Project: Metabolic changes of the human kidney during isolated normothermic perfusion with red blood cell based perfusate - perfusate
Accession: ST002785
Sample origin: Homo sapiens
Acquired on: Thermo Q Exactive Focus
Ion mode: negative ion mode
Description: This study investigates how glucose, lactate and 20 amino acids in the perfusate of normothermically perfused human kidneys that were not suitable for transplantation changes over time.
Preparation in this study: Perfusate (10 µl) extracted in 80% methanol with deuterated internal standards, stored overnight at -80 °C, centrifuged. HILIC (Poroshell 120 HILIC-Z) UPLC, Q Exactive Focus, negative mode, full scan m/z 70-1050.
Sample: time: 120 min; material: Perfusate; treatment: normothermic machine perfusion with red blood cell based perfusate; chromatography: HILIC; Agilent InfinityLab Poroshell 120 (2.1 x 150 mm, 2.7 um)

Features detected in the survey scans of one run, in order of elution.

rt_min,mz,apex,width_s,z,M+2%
11.02,444.176,7.4e4,11,-,-
11.02,445.968,6.5e4,10,-,-
11.02,112.098,6.1e4,9,-,-
11.02,175.994,4.9e4,10,-,-
11.02,138.074,4.0e4,7,-,-
11.02,302.005,3.9e4,11,-,-
11.02,173.081,1.8e5,15,-,-
11.02,155.078,1.3e5,9,-,-
11.02,159.095,6.3e4,7,-,-
11.02,505.100,5.8e4,7,-,-
11.02,405.027,4.4e4,6,-,-
11.03,128.035,2.1e5,54,-,-
11.03,139.080,9.5e4,11,-,-
11.03,140.986,5.1e4,5,-,-
11.03,182.068,3.7e4,15,-,-
11.03,190.035,3.5e4,8,-,-
11.04,188.056,1.2e5,13,-,-
11.04,678.037,1.0e5,6,-,-
11.04,649.192,4.0e4,11,-,-
11.05,393.661,6.7e4,9,-,-
11.05,119.001,4.3e4,3,-,-
11.06,202.072,4.1e4,9,-,-
11.06,159.939,1.0e5,21,-,-
11.06,671.161,9.4e4,6,1,-
11.06,662.060,4.8e4,6,-,-
11.06,393.009,3.9e4,5,-,-
11.06,476.083,3.8e4,10,-,-
11.06,96.977,3.1e4,7,-,-
11.06,96.986,3.1e4,8,-,-
11.06,356.926,2.8e4,3,-,-
11.07,88.040,2.0e5,3,-,-
11.07,444.970,1.2e5,7,-,-
11.07,487.128,6.3e4,9,-,-
11.07,661.061,5.5e4,4,-,-
11.07,117.056,4.9e4,20,-,-
11.07,663.058,4.8e4,3,-,-
11.07,290.952,4.3e4,3,-,-
11.07,339.014,4.2e4,7,-,-
11.07,328.873,3.0e4,2,-,-
11.07,201.025,1.9e5,11,1,-
11.07,677.038,1.3e5,6,-,-
11.07,338.016,8.5e4,6,2,-
11.07,299.565,6.6e4,8,-,-
11.07,679.035,5.9e4,7,-,-
11.07,503.035,3.3e4,4,-,-
11.07,204.051,3.0e4,13,-,-
11.07,394.163,3.0e4,6,-,-
11.08,129.055,2.6e5,167,-,-
11.08,218.066,5.8e4,13,-,-
11.08,311.168,3.5e4,9,-,-
11.08,413.017,2.8e4,4,-,-
11.08,174.937,2.0e5,12,-,-
11.08,335.034,8.2e4,8,-,-
11.08,600.137,8.0e4,8,1,-
11.08,75.008,3.8e4,3,-,-
11.08,314.992,3.2e4,5,-,-
11.09,194.927,8.7e4,7,-,-
11.09,446.965,4.5e4,9,-,-
11.09,282.962,3.9e4,10,-,-
11.09,118.942,3.1e4,10,-,-
11.09,356.921,2.8e4,13,-,-
11.10,98.956,1.6e5,11,-,-
11.10,393.012,4.9e4,3,-,-
11.10,385.046,3.5e4,9,-,-
11.10,411.019,1.3e5,6,-,-
11.10,159.066,1.1e5,16,-,-
11.10,358.143,5.2e4,9,-,-
11.11,118.927,3.4e4,6,-,-
11.11,97.959,3.3e4,14,-,-
11.11,300.066,2.8e4,5,-,-
11.11,321.041,1.4e5,8,2,-
11.11,467.992,5.2e4,10,-,-
11.11,98.967,5.0e4,14,-,-
11.11,122.032,5.0e4,7,-,-
11.12,392.010,2.1e5,18,-,-
11.12,643.089,1.1e5,9,1,-
11.12,157.025,8.8e4,6,-,-
11.12,115.004,8.1e4,13,-,-
11.12,290.949,6.7e4,3,-,-
11.12,140.986,4.5e4,2,-,-
11.12,486.060,3.8e4,10,-,-
11.12,111.947,3.0e4,21,-,-
11.12,134.054,2.9e4,31,-,-
11.12,583.173,4.9e4,14,-,-
11.12,487.061,3.8e4,19,-,-
11.13,119.070,5.0e4,3,-,-
11.14,122.032,4.3e4,2,-,-
11.14,343.568,2.8e4,14,-,-
11.14,185.118,2.8e4,136,-,-
11.14,160.935,7.0e4,11,-,-
11.15,646.255,4.5e4,10,-,-
11.15,265.148,4.2e4,27,-,-
11.15,422.045,3.2e4,15,-,-
11.15,147.030,1.4e5,14,-,-
11.15,140.986,4.9e4,3,-,-
11.15,165.515,3.3e4,11,-,-
11.16,189.076,7.4e4,26,-,-
11.16,161.045,2.1e5,17,1,-
11.16,687.139,2.0e5,15,-,-
11.16,343.066,9.8e4,14,-,-
11.17,178.963,4.0e4,11,-,-
11.18,294.091,6.1e4,15,-,-
11.18,337.019,6.1e4,14,-,-
11.18,465.995,5.9e4,15,-,-
11.18,136.991,4.4e4,86,-,-
11.18,203.103,4.4e4,14,-,-
11.18,638.095,3.3e4,10,-,-
11.18,96.986,2.9e4,4,-,-
11.19,130.948,1.2e5,19,-,-
11.19,114.934,6.1e4,19,-,-
11.19,122.024,3.9e4,46,-,-
11.19,515.031,3.3e4,10,-,-
11.20,273.073,1.1e5,16,-,-
11.20,187.072,3.5e4,18,-,-
11.20,369.060,3.4e4,11,-,-
11.21,721.065,8.6e4,9,-,-
11.21,425.016,7.6e4,11,-,-
11.21,311.019,6.8e4,8,-,-
11.21,212.005,6.0e4,8,-,-
11.21,688.142,5.6e4,15,-,-
11.21,377.024,3.8e4,7,-,-
11.21,247.093,1.3e5,16,1,-
11.21,472.573,9.2e4,7,2,-
11.21,169.976,4.9e4,13,-,-
11.21,340.021,4.5e4,6,-,-
11.21,393.043,4.1e4,14,-,-
11.21,411.033,3.5e4,12,-,-
11.21,77.298,3.1e4,10,-,-
11.22,494.048,8.9e4,8,2,-
11.22,205.071,7.6e4,38,-,-
11.22,159.114,6.1e4,15,-,-
11.22,504.994,5.9e4,9,-,-
11.22,366.985,4.6e4,5,-,-
11.22,92.974,4.4e4,20,-,-
11.22,244.001,3.7e4,10,-,-
11.22,946.144,3.6e4,8,-,-
11.22,144.030,3.5e4,14,-,-
11.23,165.009,1.3e5,12,-,-
11.23,308.054,9.3e4,12,-,-
11.23,140.986,4.4e4,3,-,-
11.23,146.054,4.4e4,7,-,-
11.23,308.552,3.3e4,9,-,-
11.23,436.058,2.8e4,28,-,-
11.24,291.214,6.7e4,11,-,-
11.24,187.024,4.7e4,16,-,-
11.24,166.509,4.4e4,13,-,-
11.24,131.035,1.9e5,11,-,-
11.24,332.038,6.5e4,12,-,-
11.24,111.000,6.3e4,199,-,-
11.24,122.033,4.5e4,6,-,-
11.24,75.009,2.9e4,2,-,-
11.25,168.006,4.7e4,11,-,-
11.26,217.003,1.7e5,17,-,-
11.26,88.040,1.7e5,5,-,-
11.26,423.038,7.9e4,14,-,-
11.26,96.986,3.2e4,5,-,-
11.27,618.112,5.7e4,7,-,-
11.27,393.012,3.8e4,6,-,-
11.27,118.927,3.5e4,9,-,-
11.27,421.041,2.6e5,16,-,-
11.27,386.039,5.8e4,11,-,-
11.27,186.986,3.6e4,13,-,-
11.28,416.095,2.6e5,12,2,-
11.28,580.162,3.5e4,8,-,-
11.28,158.956,3.1e4,26,-,-
11.28,215.138,2.9e4,20,-,-
11.30,833.194,4.2e4,12,-,-
11.30,125.900,3.4e4,19,-,-
11.31,370.061,3.9e4,7,-,-
11.31,96.986,3.1e4,2,-,-
11.31,159.077,5.1e4,4,-,-
11.31,175.036,4.8e4,12,-,-
11.31,223.043,2.8e4,17,-,-
11.32,140.917,2.0e5,15,-,-
11.32,88.040,1.3e5,26,-,-
11.33,171.006,1.8e5,14,-,-
11.33,615.174,4.1e4,26,-,-
11.34,310.054,3.1e4,10,-,-
11.34,122.907,1.3e5,15,-,-
11.34,138.019,5.1e4,249,-,-
11.34,135.894,3.4e4,20,-,-
11.35,418.030,1.2e5,11,1,35
11.35,228.876,8.0e4,22,-,-
11.36,461.980,1.7e5,11,1,92
11.36,349.098,9.0e4,67,-,-
11.36,861.266,9.0e4,9,-,-
11.36,364.055,3.8e4,27,-,-
11.36,122.032,3.5e4,3,-,-
11.36,646.184,3.3e4,13,-,-
11.36,244.961,2.9e4,21,-,-
11.36,163.024,2.2e5,30,-,-
11.36,154.947,2.9e4,15,-,-
11.37,126.056,5.1e4,14,-,-
11.37,142.979,4.8e4,14,-,-
11.37,226.072,3.2e4,11,-,-
11.38,232.979,4.0e4,19,-,-
11.38,585.164,3.9e4,9,-,-
11.38,862.270,3.3e4,9,-,-
11.38,388.999,1.1e5,11,-,-
11.38,555.153,8.1e4,29,-,-
11.38,549.166,6.1e4,10,-,-
11.38,566.157,5.2e4,6,1,-
11.38,791.246,4.2e4,10,1,-
11.38,125.900,3.5e4,8,-,-
11.38,96.986,3.4e4,5,-,-
11.38,161.913,3.3e4,16,-,-
11.38,386.003,3.3e4,10,-,-
11.38,679.122,3.0e4,13,-,-
11.39,167.983,7.7e4,38,-,-
11.39,245.015,4.9e4,29,-,-
11.39,221.066,4.7e4,21,-,-
11.39,190.035,3.9e4,13,-,-
11.39,159.077,5.0e4,6,-,-
11.41,790.243,1.1e5,9,-,-
11.41,159.030,5.2e4,34,-,-
11.41,539.138,3.2e4,8,-,-
11.42,110.985,8.1e4,18,-,-
11.42,119.069,5.1e4,3,-,-
11.42,331.114,3.1e4,9,-,-
11.42,99.006,2.6e5,90,-,-
11.42,96.976,1.1e5,24,-,-
11.42,316.116,5.0e4,10,-,-
11.43,191.056,7.0e4,30,-,-
11.43,125.024,3.0e4,19,-,-
11.44,458.070,5.0e4,10,-,-
11.44,119.000,4.6e4,13,-,-
11.44,403.076,3.5e4,8,-,-
11.44,304.067,3.1e4,17,-,-
11.44,270.003,5.0e4,25,-,-
11.46,303.083,7.3e4,11,-,-
11.46,427.007,6.1e4,11,-,-
11.46,214.048,5.8e4,13,-,-
11.46,399.094,4.9e4,21,-,-
11.46,76.970,4.8e4,30,-,-
11.46,119.070,4.2e4,12,-,-
11.46,229.001,3.6e4,26,-,-
11.47,210.991,5.2e4,17,-,-
11.48,100.985,5.4e4,22,-,-
11.48,225.008,3.4e4,12,-,-
11.48,601.138,2.5e5,8,1,-
11.48,576.189,4.6e4,8,-,-
11.49,561.147,1.2e5,17,-,-
11.49,371.082,7.1e4,17,-,-
11.49,311.085,6.1e4,8,-,-
11.49,151.026,2.8e4,17,-,-
11.50,290.088,1.6e5,10,-,-
11.50,271.093,1.6e5,9,-,-
11.50,158.993,1.4e5,13,-,-
11.50,274.824,1.0e5,23,-,-
11.50,272.826,1.0e5,28,-,-
11.50,168.990,8.9e4,13,-,-
11.50,202.035,7.3e4,18,-,-
11.50,189.088,4.2e4,9,-,-
11.50,388.084,3.8e4,8,-,-
11.50,306.082,3.7e4,10,-,-
11.50,159.077,3.1e4,5,-,-
11.50,143.915,3.0e4,26,-,-
11.50,386.049,9.5e4,11,-,-
11.51,723.198,4.5e4,10,-,-
11.52,98.972,1.8e5,20,-,-
11.52,95.980,8.6e4,33,-,-
11.52,390.064,5.3e4,8,-,-
11.52,125.900,4.1e4,10,-,-
11.52,147.946,3.2e4,25,-,-
11.52,230.873,2.9e4,24,-,-
11.53,210.910,5.9e4,10,-,-
11.53,431.016,4.2e4,8,-,-
11.53,228.004,3.9e4,29,-,-
11.53,232.998,3.0e4,8,-,-
11.54,315.041,1.6e5,28,-,-
11.54,195.905,1.5e5,7,-,-
11.54,192.911,5.5e4,7,-,-
11.54,189.004,3.7e4,20,-,-
11.54,204.015,3.3e4,5,-,-
11.54,272.876,3.3e4,9,-,-
11.54,96.995,3.3e4,10,-,-
11.54,112.937,2.9e4,9,-,-
11.55,254.913,1.6e5,5,-,-
11.55,373.065,1.3e5,10,-,-
11.55,156.005,1.2e5,194,-,-
11.55,216.928,7.3e4,6,-,-
11.55,217.853,5.6e4,8,-,-
11.55,162.041,5.5e4,12,-,-
11.55,294.831,3.8e4,6,-,-
11.55,175.946,3.6e4,9,-,-
11.55,560.151,3.1e4,12,-,-
11.55,203.019,3.0e4,5,-,-
11.55,178.972,2.6e5,10,-,-
11.55,156.001,2.5e5,199,-,-
11.55,216.853,2.5e5,8,-,-
11.55,246.950,6.9e4,8,-,-
11.55,252.924,2.8e4,6,-,-
11.56,168.050,1.0e5,78,-,-
11.56,98.974,8.2e4,12,-,-
11.56,258.877,7.1e4,4,-,-
11.56,292.923,6.5e4,5,-,-
11.56,157.005,6.3e4,194,-,-
11.56,293.027,5.5e4,8,-,-
11.56,140.986,5.4e4,7,-,-
11.56,284.919,4.7e4,10,-,-
11.56,272.883,4.2e4,5,-,-
11.56,275.872,4.1e4,6,-,-
11.56,159.077,3.3e4,3,-,-
11.57,176.935,2.6e5,7,-,-
11.57,178.951,9.0e4,4,-,-
11.57,198.893,5.9e4,6,-,-
11.57,238.918,4.5e4,4,-,-
11.57,159.965,3.8e4,8,-,-
11.57,288.949,3.3e4,2,-,-
11.57,270.877,2.9e4,9,-,-
11.57,181.900,1.0e5,6,-,-
11.57,178.905,5.4e4,5,-,-
11.57,439.085,5.1e4,4,-,-
11.58,197.895,2.2e5,6,1,-
11.58,203.916,7.2e4,6,-,-
11.58,178.884,5.8e4,7,-,-
11.58,384.055,3.5e4,9,-,-
11.58,186.964,3.1e4,4,-,-
11.58,167.057,1.3e5,41,-,-
11.58,314.889,1.1e5,3,-,-
11.58,209.030,3.7e4,14,-,-
11.58,172.977,3.0e4,3,-,-
11.59,234.933,1.2e5,3,-,-
11.59,386.039,1.2e5,3,-,-
11.59,314.899,9.3e4,6,-,-
11.59,111.947,3.2e4,19,-,-
11.59,379.000,3.3e4,3,-,-
11.61,370.910,1.5e5,5,-,-
11.61,541.052,4.4e4,3,-,-
11.61,294.915,1.6e5,6,-,-
11.62,546.873,4.0e4,1,-,-
11.62,143.970,3.1e4,5,-,-
11.62,154.015,4.3e4,1,-,-
11.63,125.900,6.5e4,5,-,-
11.63,273.937,5.7e4,2,-,-
11.63,202.988,5.5e4,2,-,-
11.64,680.127,3.4e4,2,-,-
11.65,236.971,8.6e4,4,-,-
11.66,171.103,9.4e4,2,-,-
11.66,465.040,7.7e4,3,-,-
11.66,174.908,2.3e5,2,-,-
11.66,76.978,7.4e4,2,-,-
11.66,258.944,6.9e4,2,-,-
11.66,709.028,6.0e4,3,-,-
11.67,679.123,2.5e5,4,-,-
11.67,366.982,1.2e5,3,-,-
11.67,314.889,1.1e5,3,-,-
11.67,256.871,1.1e5,2,-,-
11.68,201.025,2.3e5,9,-,-
11.68,212.912,1.6e5,5,-,-
11.68,446.027,1.4e5,4,-,-
11.68,294.890,1.2e5,3,-,-
11.68,201.412,1.7e5,3,-,-
11.68,274.937,1.2e5,5,-,-
11.69,393.876,2.5e5,3,-,-
11.69,270.908,1.5e5,5,-,-
11.69,118.998,1.3e5,3,-,-
11.70,348.864,1.2e5,6,-,-
11.70,568.839,1.8e5,3,-,-
11.70,535.072,1.5e5,4,-,-
11.70,802.797,1.5e5,3,-,-
11.70,564.837,1.0e5,3,-,-
11.71,732.390,2.1e5,10,-,-
11.71,467.362,1.9e5,7,-,-
11.71,813.962,1.2e5,4,-,-
11.71,276.886,1.1e5,6,-,-
11.71,624.859,2.6e5,13,-,-
11.71,199.957,2.4e5,8,-,-
11.71,555.342,2.3e5,10,-,-
11.71,663.852,2.1e5,4,-,-
11.71,640.002,1.8e5,14,-,-
11.72,76.979,2.5e5,4,-,-
11.72,366.982,1.8e5,12,-,-
11.72,839.812,1.6e5,6,-,-
11.72,388.876,1.2e5,5,-,-
11.72,995.327,2.4e5,12,-,-
11.72,121.039,2.3e5,19,-,-
11.72,202.988,2.1e5,5,-,-
11.72,149.009,2.0e5,9,-,-
11.72,111.009,1.7e5,6,-,-
11.72,93.981,1.3e5,13,-,-
11.73,751.834,1.8e5,9,-,-
11.74,643.324,1.7e5,4,-,-
11.74,813.963,1.5e5,11,-,-
11.74,165.040,1.2e5,6,-,-
11.74,879.306,2.5e5,5,2,-
11.74,534.870,2.5e5,10,-,-
11.74,731.892,2.2e5,4,-,-
11.74,626.837,1.9e5,8,-,-
11.74,731.304,1.4e5,6,-,-
11.74,974.272,1.3e5,14,-,-
11.74,79.966,9.3e4,8,-,-
11.75,467.860,1.9e5,5,-,-
11.75,350.049,1.2e5,3,-,-
11.75,570.800,2.1e5,5,-,-
11.75,724.827,2.1e5,14,-,-
11.75,357.909,1.8e5,12,-,-
11.76,234.975,2.6e5,18,-,-
11.76,639.006,2.4e5,18,-,-
11.76,450.845,2.3e5,15,-,-
